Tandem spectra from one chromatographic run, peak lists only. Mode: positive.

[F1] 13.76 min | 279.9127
#M/Z, height
258.8807, 165
236.8767, 193
225.9005, 173
220.0565, 189
219.0740, 189
219.0589, 999
201.0420, 181
183.0388, 498
174.0574, 193
173.0536, 354
173.0430, 181
153.9586, 148
149.0280, 485
129.0668, 185

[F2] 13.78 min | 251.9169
#M/Z, height
247.8674, 307
246.9165, 299
246.8610, 260
245.8746, 370
223.8871, 283
205.9202, 268
196.9649, 393
193.9303, 307
149.1026, 338
133.9748, 999
128.9680, 291
116.9707, 433
115.9655, 338
74.9461, 362

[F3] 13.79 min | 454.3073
#M/Z, height
436.2813, 67
393.2448, 91
314.2800, 226
313.3358, 41
313.2742, 999
282.2813, 109
216.0667, 87
155.0088, 90

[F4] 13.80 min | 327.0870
#M/Z, height
323.9525, 248
279.9060, 508
261.8968, 360
252.0457, 248
246.9084, 270
233.0311, 400
230.8882, 243
228.8930, 356
227.0811, 252
153.0889, 284
153.0667, 999
152.0742, 540
152.0604, 580
116.9711, 472

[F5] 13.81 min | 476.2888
#M/Z, height
435.2325, 319
433.2345, 999
430.7453, 352
429.7645, 385
414.8097, 303
414.7514, 319
366.0877, 344
319.8389, 508
318.8295, 287
313.2743, 860
295.1214, 319
259.0432, 295
226.8886, 418
224.9902, 319

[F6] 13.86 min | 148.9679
#M/Z, height
139.9843, 500
132.9780, 306
132.0089, 274
129.0688, 290
128.9211, 419
124.0490, 113
123.9617, 999
119.9707, 371
118.9768, 258
116.9724, 967
106.9049, 500
99.0993, 371
92.9497, 467

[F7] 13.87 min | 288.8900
#M/Z, height
284.8899, 365
271.9170, 428
258.9053, 325
258.8923, 325
257.9073, 412
253.9262, 476
253.9024, 999
248.9014, 555
237.8908, 468
237.1100, 301
230.8929, 420
184.9905, 460
152.9838, 349
140.0698, 595

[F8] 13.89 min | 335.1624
#M/Z, height
290.8825, 254
290.8778, 459
290.8726, 309
288.8869, 999
286.8834, 686
286.8785, 867
261.9220, 232
246.9019, 259
236.8797, 186
233.0779, 254
222.8913, 236
219.8779, 241
189.0064, 327
142.9741, 168

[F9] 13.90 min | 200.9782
#M/Z, height
177.9547, 243
168.9853, 222
165.9938, 187
153.9984, 250
153.0236, 229
151.9881, 312
150.9897, 999
148.9793, 187
142.1589, 208
133.9731, 978
132.9939, 208
132.9816, 208
102.9690, 222
84.9593, 645

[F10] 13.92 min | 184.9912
#M/Z, height
150.9556, 242
148.9726, 265
148.9628, 647
139.9852, 164
134.9625, 258
133.9797, 197
132.9674, 999
118.9669, 335
118.9437, 134
117.9790, 237
116.9719, 908
115.9646, 169
114.9536, 279
102.9563, 138

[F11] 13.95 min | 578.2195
#M/Z, height
578.2119, 58
476.1580, 134
475.2080, 48
475.1696, 147
475.1511, 332
474.2157, 51
474.1690, 244
473.2183, 109
473.1635, 999
321.0093, 52
306.9832, 70
292.1696, 100
199.0370, 52
155.0022, 52

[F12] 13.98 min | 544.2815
#M/Z, height
458.2443, 246
457.2301, 999
455.8083, 152
338.2902, 162
338.2809, 162
338.2638, 133
337.2683, 308
302.9623, 123
207.9996, 444
195.0048, 350
194.9931, 195
120.9670, 133
109.1019, 146
91.0512, 117

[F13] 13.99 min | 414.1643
#M/Z, height
396.1418, 104
353.8311, 109
351.8806, 113
348.8495, 106
309.1228, 147
309.1100, 263
229.1610, 210
229.1417, 999
222.8896, 111
211.1333, 130
196.1335, 157
175.0011, 113
155.1022, 104
133.9748, 138

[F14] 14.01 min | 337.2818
#M/Z, height
313.9500, 176
288.8835, 999
281.2607, 171
246.0943, 171
235.8929, 166
222.8964, 176
219.8694, 176
217.1043, 274
206.8813, 212
201.8720, 166
164.9521, 155
161.1366, 160
124.9577, 171
97.1055, 155

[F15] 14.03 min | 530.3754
#M/Z, height
251.1187, 82
250.1550, 71
250.1200, 999
232.1100, 195
187.0915, 42
121.0768, 308

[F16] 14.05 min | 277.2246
#M/Z, height
253.9040, 283
252.9081, 293
251.9061, 304
237.8956, 216
231.9385, 273
228.8916, 252
219.0574, 999
201.0493, 268
167.0377, 263
154.0763, 330
153.9377, 232
149.0267, 443
133.0234, 268
107.0854, 330

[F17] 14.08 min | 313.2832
#M/Z, height
296.0110, 874
292.8851, 708
249.8832, 999
221.1765, 812
217.8855, 666
179.9841, 646
175.0970, 646
174.9998, 750
160.0754, 646
148.9672, 729
139.0784, 646
132.9833, 729
116.9839, 999
105.0689, 750

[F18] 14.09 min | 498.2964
#M/Z, height
476.7529, 45
326.8305, 42
320.8336, 49
314.2740, 173
313.3071, 187
313.2756, 999
313.2223, 46

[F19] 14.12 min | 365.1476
#M/Z, height
348.8213, 999
332.8775, 369
318.9235, 571
303.8312, 535
302.8824, 369
282.9190, 357
275.9206, 357
266.8649, 404
243.0954, 701
237.8672, 392
193.0125, 380
190.0381, 357
179.0796, 428
101.9525, 440

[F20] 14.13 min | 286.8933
#M/Z, height
285.3385, 283
279.9080, 507
261.8957, 378
258.9103, 258
258.8839, 504
256.8878, 260
253.9068, 355
251.9113, 999
250.9038, 315
246.9026, 320
238.8835, 424
233.8974, 306
228.8905, 280
116.9707, 258

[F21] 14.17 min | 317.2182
#M/Z, height
274.9302, 670
272.8718, 609
258.8560, 426
256.9336, 390
252.9096, 999
251.9077, 999
236.9709, 402
224.9030, 451
210.9191, 414
181.0042, 390
161.9674, 438
156.9839, 438
143.0876, 378
79.0544, 402

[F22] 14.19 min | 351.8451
#M/Z, height
347.8945, 455
311.8969, 471
286.8982, 300
286.8776, 999
269.8315, 268
250.9012, 333
245.0652, 260
228.9021, 455
228.8846, 374
219.8777, 390
129.0549, 276
103.0840, 268
85.1114, 292
81.0678, 309

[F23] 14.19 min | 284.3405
#M/Z, height
279.9032, 810
269.9210, 285
261.8959, 327
258.8872, 235
256.8894, 529
252.9054, 285
251.9099, 999
246.9057, 306
240.8726, 161
233.9019, 652
228.8949, 334
148.9626, 223
133.9754, 189
116.9700, 214

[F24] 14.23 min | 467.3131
#M/Z, height
424.6983, 367
421.7341, 482
412.2042, 356
402.8376, 356
386.8204, 356
327.3011, 551
318.8158, 379
304.8490, 356
279.9324, 425
216.9803, 999
211.8940, 356
140.0640, 379
135.0176, 356
122.0588, 425

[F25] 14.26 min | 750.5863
#M/Z, height
748.6661, 999
699.6873, 661
484.2945, 523
452.8389, 523
442.7805, 553
375.2149, 523
333.2770, 538
327.8553, 507
307.0876, 507
229.1539, 553
213.1907, 507
187.0784, 753
183.0323, 492
180.0848, 538

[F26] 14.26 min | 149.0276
#M/Z, height
149.0285, 663
146.9848, 250
123.9689, 976
121.0295, 999
120.9805, 211
118.9350, 117
117.9803, 234
116.9749, 211
114.0987, 234
107.9616, 148
105.0391, 281
97.9581, 203
92.9099, 164
83.0103, 180

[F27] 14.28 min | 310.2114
#M/Z, height
288.8722, 194
286.9164, 182
286.8886, 278
264.8780, 151
258.8634, 230
248.1720, 266
247.1668, 999
236.8755, 218
223.1708, 163
219.8762, 349
211.9052, 143
209.1244, 166
149.0223, 729
106.0708, 159

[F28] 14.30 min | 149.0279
#M/Z, height
123.9649, 292
122.0436, 102
122.0350, 224
121.0306, 999
117.9571, 66
116.9712, 140
112.0801, 91
111.0582, 79
111.0443, 117
108.9117, 66
108.0285, 61
108.0189, 79
105.0548, 81
93.0367, 150

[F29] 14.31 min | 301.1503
#M/Z, height
299.3533, 281
299.0621, 249
279.9418, 230
261.8951, 184
256.8975, 428
255.9046, 308
254.9086, 322
253.9134, 170
252.9130, 170
249.2237, 156
245.0821, 999
239.9044, 166
235.9140, 189
139.9901, 207

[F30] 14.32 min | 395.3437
#M/Z, height
395.3429, 463
379.3644, 536
369.8464, 454
351.8869, 418
351.8427, 999
351.8344, 981
347.8962, 663
333.8194, 427
251.9087, 509
251.1802, 500
150.0362, 545
149.0214, 672
135.9688, 509
115.9600, 672

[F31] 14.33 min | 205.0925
#M/Z, height
172.1320, 65
171.9734, 69
168.0453, 71
153.9799, 123
151.9825, 138
150.0314, 175
149.0246, 999
137.9859, 79
136.9652, 79
135.9671, 125
134.9756, 125
133.9755, 69
105.9826, 81
93.0398, 65

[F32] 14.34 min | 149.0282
#M/Z, height
122.0323, 137
121.0297, 999
111.0462, 104
93.0343, 150

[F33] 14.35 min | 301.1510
#M/Z, height
299.2302, 500
297.9139, 999
257.8932, 845
256.8809, 602
251.9170, 487
251.9132, 653
246.8985, 538
245.1107, 410
245.0676, 448
240.9131, 410
233.9080, 666
227.9112, 448
173.9706, 384
148.9644, 692

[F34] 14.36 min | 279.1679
#M/Z, height
167.0341, 85
150.0273, 113
149.0242, 999
121.0286, 122

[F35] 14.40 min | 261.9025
#M/Z, height
256.9133, 347
256.8929, 999
255.9040, 475
253.9104, 808
251.9113, 673
235.9014, 312
235.8905, 545
233.8939, 269
228.8979, 361
224.1689, 276
177.9538, 361
169.9957, 241
135.9888, 234
133.9730, 347

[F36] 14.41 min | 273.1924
#M/Z, height
273.1910, 999
271.1947, 333
269.9161, 478
256.1791, 534
255.1828, 936
255.1688, 597
251.9121, 459
251.9084, 609
233.8976, 283
221.9877, 239
211.1037, 364
148.9639, 502
139.1172, 383
128.9251, 264

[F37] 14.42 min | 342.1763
#M/Z, height
311.8839, 211
301.1488, 999
297.9023, 245
279.9075, 394
278.9037, 224
261.9017, 245
246.9066, 211
228.8952, 340
209.0557, 231
176.0199, 211
165.0170, 211
145.1200, 238
125.0998, 279
118.9734, 211

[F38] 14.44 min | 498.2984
#M/Z, height
393.2664, 54
393.2609, 55
393.2405, 222
326.2695, 195
314.2779, 241
313.3344, 58
313.2737, 999
155.0126, 40
155.0053, 62
106.0499, 123
98.9842, 84
88.0391, 104

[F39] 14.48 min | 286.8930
#M/Z, height
281.9043, 395
279.9071, 269
261.8937, 312
258.8847, 560
257.8857, 320
256.8946, 691
253.9066, 999
251.9078, 498
240.8716, 269
236.8991, 241
235.9007, 375
233.9036, 296
148.9601, 458
116.9686, 478

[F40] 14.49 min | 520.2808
#M/Z, height
504.1373, 155
503.1428, 256
495.8554, 119
495.8309, 202
448.7693, 149
433.2352, 797
415.2231, 318
415.2051, 125
350.2718, 131
342.1494, 116
234.2077, 116
185.1017, 161
184.0757, 999
120.9655, 217

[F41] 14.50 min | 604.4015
#M/Z, height
531.2949, 90
475.2344, 185
264.1676, 132
263.1657, 687
220.1470, 63
219.1413, 155
208.1055, 56
207.1040, 365
178.1288, 130
177.1275, 999
163.0767, 209
161.0994, 60
140.0698, 56
87.0438, 106

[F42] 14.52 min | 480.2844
#M/Z, height
478.2859, 321
466.3959, 190
404.7433, 280
400.8338, 190
373.8433, 196
341.3021, 999
321.8195, 404
310.3097, 250
305.8093, 214
221.8965, 208
173.0833, 202
142.0293, 184
135.9691, 202
109.1147, 208

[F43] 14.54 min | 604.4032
#M/Z, height
531.2953, 95
475.2307, 226
264.1667, 91
263.2033, 72
263.1933, 71
263.1641, 663
219.1382, 220
217.1206, 181
207.1043, 378
178.1327, 73
177.1279, 999
163.0750, 230
161.0613, 122
87.0461, 73

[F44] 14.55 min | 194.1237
#M/Z, height
192.1352, 82
169.9538, 79
153.9376, 84
136.0466, 188
135.0430, 999
134.9927, 76
133.0636, 261
132.0951, 101
108.0507, 112
107.0499, 490
106.0755, 84
105.0709, 784
90.0468, 188
81.0347, 87

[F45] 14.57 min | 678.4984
#M/Z, height
661.4520, 999
657.3828, 281
583.8544, 281
514.1369, 281
496.2713, 322
495.2740, 421
337.2712, 454
313.2722, 322
302.1381, 355
247.2081, 396
184.0758, 446
147.1148, 297
118.0874, 702
109.0587, 281

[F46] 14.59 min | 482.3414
#M/Z, height
482.3379, 169
464.3081, 99
439.7333, 81
421.2682, 81
417.9771, 64
342.3076, 131
341.3083, 999
310.3131, 137
255.9383, 59
177.1122, 59
120.9687, 59
117.0693, 62
98.9887, 90
98.9829, 85

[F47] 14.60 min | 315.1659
#M/Z, height
308.9010, 507
279.2390, 522
271.8721, 799
269.9396, 507
259.0965, 999
256.9066, 538
251.9115, 599
233.9337, 476
231.9384, 507
178.1139, 538
166.1634, 461
148.9606, 461
133.9294, 461
95.0841, 753

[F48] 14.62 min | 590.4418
#M/Z, height
574.4038, 446
573.3986, 173
447.2506, 203
317.2013, 240
316.8840, 129
315.1753, 398
315.1576, 999
301.8841, 129
301.1422, 446
208.9141, 147
149.0278, 247
140.0627, 166
121.0664, 144
89.0588, 210

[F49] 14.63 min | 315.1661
#M/Z, height
313.3618, 999
259.0949, 337
255.2080, 619
245.0364, 315
203.0198, 315
182.1098, 315
182.0602, 326
162.1019, 380
141.9837, 337
122.0673, 369
105.0715, 771
105.0532, 358
95.0845, 597
91.0541, 347

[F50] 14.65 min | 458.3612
#M/Z, height
458.3546, 274
442.3256, 278
441.3161, 999
334.1635, 198
333.1680, 245
315.1802, 905
292.2435, 227
227.1366, 227
199.1305, 209
165.0873, 249
161.1376, 206
133.0846, 224
121.0709, 220
91.0540, 198

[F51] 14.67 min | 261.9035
#M/Z, height
261.9032, 284
255.9089, 177
251.9106, 999
246.9050, 345
235.8964, 431
232.8883, 167
228.8933, 208
227.9073, 335
218.8672, 188
218.0956, 167
211.8981, 279
209.8979, 380
177.9578, 172
118.9677, 264

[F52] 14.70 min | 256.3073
#M/Z, height
251.9106, 999
233.0495, 393
228.8907, 648
228.1007, 340
224.9167, 340
216.9667, 330
211.0992, 447
195.0895, 361
183.0530, 319
155.0850, 330
144.1757, 532
116.9666, 330
115.9671, 308
92.9556, 351

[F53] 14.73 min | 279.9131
#M/Z, height
219.0578, 172
190.0455, 58
167.0329, 74
154.0803, 53
150.0277, 131
149.0237, 999
121.0276, 84

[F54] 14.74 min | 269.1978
#M/Z, height
263.8998, 131
252.9154, 147
241.9857, 359
227.1411, 740
213.1263, 999
198.1073, 127
196.9661, 409
182.0932, 139
171.0796, 941
167.0823, 127
143.0838, 216
128.0586, 228
97.0979, 123
91.0596, 177

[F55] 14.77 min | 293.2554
#M/Z, height
261.2209, 351
247.9703, 486
233.1851, 270
173.1437, 364
173.1326, 310
151.1520, 378
149.1354, 459
149.0227, 999
147.1185, 338
123.1193, 479
109.1088, 344
109.1001, 506
96.0871, 446
95.0965, 297

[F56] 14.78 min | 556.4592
#M/Z, height
554.5874, 53
523.2748, 60
517.1785, 56
489.8113, 55
475.1445, 58
372.2360, 176
371.2830, 75
371.2529, 347
371.2268, 999
299.2514, 78
256.2862, 58
256.1759, 52
133.0867, 107
89.0598, 124

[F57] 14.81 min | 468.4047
#M/Z, height
451.3600, 60
423.2609, 55
371.2903, 60
337.0632, 57
284.1769, 77
283.2229, 51
283.1749, 999
271.9327, 51
257.2674, 55
207.0649, 86
178.1170, 135
133.0998, 54
133.0850, 71
111.1178, 51

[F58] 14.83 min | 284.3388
#M/Z, height
281.9000, 713
279.9083, 414
279.8914, 407
256.8878, 449
253.9058, 635
253.9021, 414
251.9213, 564
251.9084, 999
246.9077, 806
235.8975, 421
233.9104, 599
233.8959, 777
228.9090, 628
148.9618, 585

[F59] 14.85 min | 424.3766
#M/Z, height
409.0927, 74
407.3389, 125
391.3180, 117
381.3120, 74
378.9068, 82
285.1912, 84
267.1695, 113
239.1488, 999
193.1189, 80
177.1134, 121
165.0425, 72
149.0241, 115
133.0861, 307
119.0452, 84

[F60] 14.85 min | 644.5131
#M/Z, height
627.4735, 592
615.2817, 460
582.9928, 447
528.3717, 500
466.3496, 434
378.0015, 447
377.2726, 592
341.2158, 473
339.2884, 592
329.8762, 526
329.1690, 999
310.0132, 526
205.1345, 421
89.0610, 447

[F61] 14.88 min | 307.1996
#M/Z, height
167.0326, 86
150.0270, 128
149.0236, 999
121.0401, 43
121.0291, 115

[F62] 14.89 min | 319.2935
#M/Z, height
304.1304, 171
299.1560, 165
287.2342, 284
259.1147, 171
206.9759, 183
191.1646, 201
161.0822, 160
151.0969, 615
133.0880, 491
108.0459, 160
107.0742, 337
105.0720, 195
99.1191, 160
89.0586, 999

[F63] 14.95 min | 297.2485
#M/Z, height
269.0048, 226
267.9994, 286
235.8717, 186
229.1452, 999
203.1158, 220
188.9570, 246
179.1595, 200
165.0720, 260
164.1116, 193
154.1333, 220
129.0880, 200
117.9571, 220
109.1011, 380
75.0265, 253

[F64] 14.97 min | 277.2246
#M/Z, height
219.0568, 247
201.0479, 55
183.0376, 69
173.0445, 50
167.0338, 92
154.0744, 40
152.0640, 49
149.0237, 999
121.0276, 64
93.0699, 52
81.0342, 50

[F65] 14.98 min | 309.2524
#M/Z, height
278.2217, 168
277.2164, 999
259.2057, 195
249.2199, 231
231.2123, 133
179.1442, 363
163.1480, 179
161.1329, 157
151.1118, 578
149.0248, 205
99.0806, 148
95.0849, 128
93.0687, 197
91.0551, 209

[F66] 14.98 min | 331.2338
#M/Z, height
283.8957, 562
276.8699, 547
259.8865, 484
227.2507, 500
211.0951, 999
188.0764, 453
169.1067, 453
169.0529, 484
169.0410, 515
158.0713, 500
141.0095, 547
139.1109, 468
93.0693, 468
85.1043, 515

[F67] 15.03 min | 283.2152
#M/Z, height
256.9226, 217
256.8904, 307
251.9255, 201
251.9135, 360
251.8998, 185
233.9072, 576
228.1446, 211
213.1285, 999
209.1177, 185
197.1411, 169
195.1194, 185
116.9782, 164
103.0560, 233
102.9674, 164

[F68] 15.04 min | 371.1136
#M/Z, height
369.4229, 999
369.3856, 246
369.3655, 250
369.2155, 213
368.4521, 282
368.4277, 979
368.2608, 143
263.2395, 868
245.2293, 168
245.2196, 188
238.9687, 143
227.1295, 180
175.1477, 156
81.0761, 139

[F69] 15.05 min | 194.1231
#M/Z, height
194.1195, 472
192.1507, 87
192.1401, 96
176.1093, 48
136.0566, 50
135.0454, 999
134.0694, 51
133.0663, 356
123.9658, 84
108.0857, 56
107.0585, 54
107.0471, 267
105.0687, 236
89.0395, 114

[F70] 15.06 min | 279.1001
#M/Z, height
220.0580, 104
219.0593, 324
201.0455, 93
173.0501, 91
171.0371, 55
170.0282, 42
154.0792, 44
150.0235, 100
149.0247, 999
133.0174, 45
121.0297, 129

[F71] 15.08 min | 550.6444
#M/Z, height
517.2725, 111
511.2807, 140
385.3688, 119
324.1476, 143
305.1417, 140
300.3577, 137
299.3560, 274
298.3473, 999
296.3310, 154
283.2126, 116
275.1075, 105
252.1661, 105
199.1472, 128
87.0429, 189

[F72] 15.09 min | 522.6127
#M/Z, height
520.3538, 197
496.8340, 156
496.8240, 165
495.8308, 625
493.8353, 197
439.8498, 194
400.7861, 159
399.7898, 217
327.2025, 597
298.3473, 790
296.3325, 179
271.3298, 188
270.3155, 999
184.0707, 342

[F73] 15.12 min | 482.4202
#M/Z, height
465.3820, 137
299.0664, 52
285.1813, 54
284.1815, 98
283.2269, 52
283.2087, 80
283.1747, 999
239.1522, 45
177.1118, 166
133.0969, 63
133.0882, 100
89.0607, 135

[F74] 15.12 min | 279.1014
#M/Z, height
219.0892, 50
219.0538, 453
203.0936, 54
201.0474, 175
173.0519, 79
171.0315, 90
167.0331, 120
150.0291, 158
149.0255, 999
129.0647, 44
121.0316, 132
95.0035, 41

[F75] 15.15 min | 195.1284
#M/Z, height
195.1245, 131
179.1594, 42
177.1122, 61
162.1350, 59
136.0548, 59
135.0585, 129
135.0429, 999
134.0712, 49
110.0714, 53
107.0498, 517
106.0770, 93
91.0541, 106
90.0452, 93
89.0365, 61

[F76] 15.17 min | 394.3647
#M/Z, height
196.1259, 82
195.1570, 54
195.1231, 999
177.1113, 89
151.0967, 42
133.0869, 184
89.0603, 135

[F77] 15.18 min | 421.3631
#M/Z, height
419.3164, 177
419.2757, 143
419.2389, 155
366.1989, 136
355.1030, 177
321.8103, 140
313.1422, 143
253.1126, 128
239.1508, 539
223.9019, 177
151.0998, 347
149.0251, 999
133.0842, 328
127.1121, 151

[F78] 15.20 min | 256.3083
#M/Z, height
242.1597, 340
241.1175, 472
239.1604, 329
198.1009, 340
195.1750, 318
183.0903, 362
155.1060, 351
155.0812, 318
154.0231, 395
144.1797, 593
144.1715, 999
141.1277, 340
133.0847, 626
85.9438, 318

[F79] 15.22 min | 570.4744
#M/Z, height
555.5197, 480
554.5129, 999
554.4381, 247
553.4421, 162
553.4238, 133
371.2329, 901
300.2916, 197
300.2871, 150
283.1769, 164
282.2816, 488
264.2749, 378
264.2677, 338
133.0840, 188
131.0861, 164

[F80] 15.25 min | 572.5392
#M/Z, height
572.5307, 999
570.4888, 179
570.4616, 145
555.5232, 207
555.5141, 229
554.5140, 591
553.4366, 134
536.5056, 168
536.4853, 148
371.2321, 214
282.2963, 137
282.2828, 336
264.2713, 195
252.2682, 137

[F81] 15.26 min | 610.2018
#M/Z, height
419.9957, 187
418.9990, 322
373.0812, 183
357.0878, 190
357.0661, 199
355.0770, 569
355.0680, 619
344.9779, 211
303.0258, 269
299.0612, 819
285.0123, 833
240.0961, 257
239.0956, 999
167.0571, 456

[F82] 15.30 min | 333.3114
#M/Z, height
241.2007, 371
196.0554, 461
183.0074, 423
176.0524, 384
170.1574, 435
169.0907, 371
167.1555, 397
161.0375, 371
153.1296, 794
151.0948, 999
145.1200, 423
123.1130, 371
109.0987, 359
101.0595, 359

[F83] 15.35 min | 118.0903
#M/Z, height
94.9483, 437
89.0842, 968
86.0964, 999

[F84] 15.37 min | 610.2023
#M/Z, height
418.9960, 219
357.0667, 244
356.0721, 317
355.0718, 999
344.9747, 134
300.0625, 152
299.0627, 366
286.0121, 132
285.0204, 284
285.0106, 366
269.2463, 202
239.1110, 176
239.0985, 422
167.0544, 130

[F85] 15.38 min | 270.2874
#M/Z, height
241.9884, 264
217.8560, 78
211.9854, 90
199.2012, 75
196.9647, 225
159.1394, 87
158.1545, 999
152.9421, 80
149.1325, 107
133.0274, 82
128.0638, 82
119.0853, 78
118.9651, 80
110.0505, 75

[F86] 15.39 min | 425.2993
#M/Z, height
423.1948, 172
423.1224, 157
407.3033, 168
393.1840, 138
359.1077, 180
358.1004, 134
352.1808, 138
305.2634, 130
243.1613, 134
239.1494, 318
207.1020, 218
152.0668, 134
149.0249, 999
101.0733, 126

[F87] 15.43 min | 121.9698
#M/Z, height
121.9671, 999
120.0931, 630
120.0797, 543
108.0746, 413
108.0666, 347
106.0629, 195
105.0689, 673
95.0588, 890

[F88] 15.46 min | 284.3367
#M/Z, height
284.3328, 999
273.9129, 49
256.8918, 78
224.1024, 60
197.0938, 62
196.0593, 54
191.1836, 49
172.1681, 167
171.9794, 52
156.1372, 49
142.1242, 55
125.0929, 54
116.0627, 45
97.1024, 45

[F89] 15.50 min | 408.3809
#M/Z, height
196.1274, 119
195.1235, 999
177.1137, 81
133.0834, 126
89.0592, 88

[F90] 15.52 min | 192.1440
#M/Z, height
188.9549, 77
176.1580, 85
152.0366, 95
135.0790, 152
135.0444, 999
134.0605, 80
133.0654, 816
107.0500, 245
106.0702, 173
105.0700, 739
95.0677, 80
91.0556, 93
89.0359, 234
79.0541, 216

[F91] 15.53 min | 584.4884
#M/Z, height
566.5522, 228
549.6113, 147
483.8229, 102
403.0851, 105
372.2334, 123
371.2679, 128
371.2511, 401
371.2298, 999
343.1314, 191
181.0124, 92
137.1034, 142
133.0867, 401
99.0429, 94
89.0601, 204
